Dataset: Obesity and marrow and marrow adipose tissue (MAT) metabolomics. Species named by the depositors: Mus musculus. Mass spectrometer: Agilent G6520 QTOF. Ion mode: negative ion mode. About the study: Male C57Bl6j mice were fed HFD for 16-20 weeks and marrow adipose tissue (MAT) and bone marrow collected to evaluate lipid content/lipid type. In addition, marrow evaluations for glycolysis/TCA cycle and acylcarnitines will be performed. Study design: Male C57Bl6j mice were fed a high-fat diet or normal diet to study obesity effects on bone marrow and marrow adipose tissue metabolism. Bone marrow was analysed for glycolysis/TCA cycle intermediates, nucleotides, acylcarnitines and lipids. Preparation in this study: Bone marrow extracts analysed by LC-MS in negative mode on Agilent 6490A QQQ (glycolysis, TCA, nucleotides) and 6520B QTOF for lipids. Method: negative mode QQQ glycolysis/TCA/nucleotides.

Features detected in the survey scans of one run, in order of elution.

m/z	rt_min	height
551.261	1.93	7.2e2
359.177	1.93	6.6e2
448.227	1.93	5.6e2
498.224	1.93	5.4e2
456.195	1.93	4.1e2
95.050	1.93	4.0e2
169.087	1.95	5.1e2
253.219	1.96	7.6e2
553.245	2.00	8.0e2
611.290	2.01	7.3e2
277.147	2.01	5.3e2
484.218	2.03	5.9e2
520.241	2.03	4.1e2
725.328	2.03	3.9e2
598.275	2.03	3.5e2
558.246	2.05	7.6e2
544.248	2.05	7.5e2
669.309	2.05	6.4e2
518.213	2.05	5.3e2
287.054	2.05	3.8e2
343.127	2.05	3.7e2
479.210	2.06	6.9e2
602.280	2.06	5.5e2
625.289	2.06	5.3e2
512.243	2.06	3.9e2
409.174	2.08	8.7e2
526.254	2.08	3.5e2
683.328	2.10	3.4e2
353.140	2.14	6.7e2
620.278	2.14	6.2e2
523.263	2.16	7.2e2
426.169	2.16	5.4e2
761.337	2.16	5.3e2
297.117	2.16	4.9e2
637.308	2.16	4.9e2
530.232	2.16	4.4e2
327.123	2.18	8.7e2
605.272	2.18	8.0e2
491.227	2.18	6.6e2
567.279	2.18	5.4e2
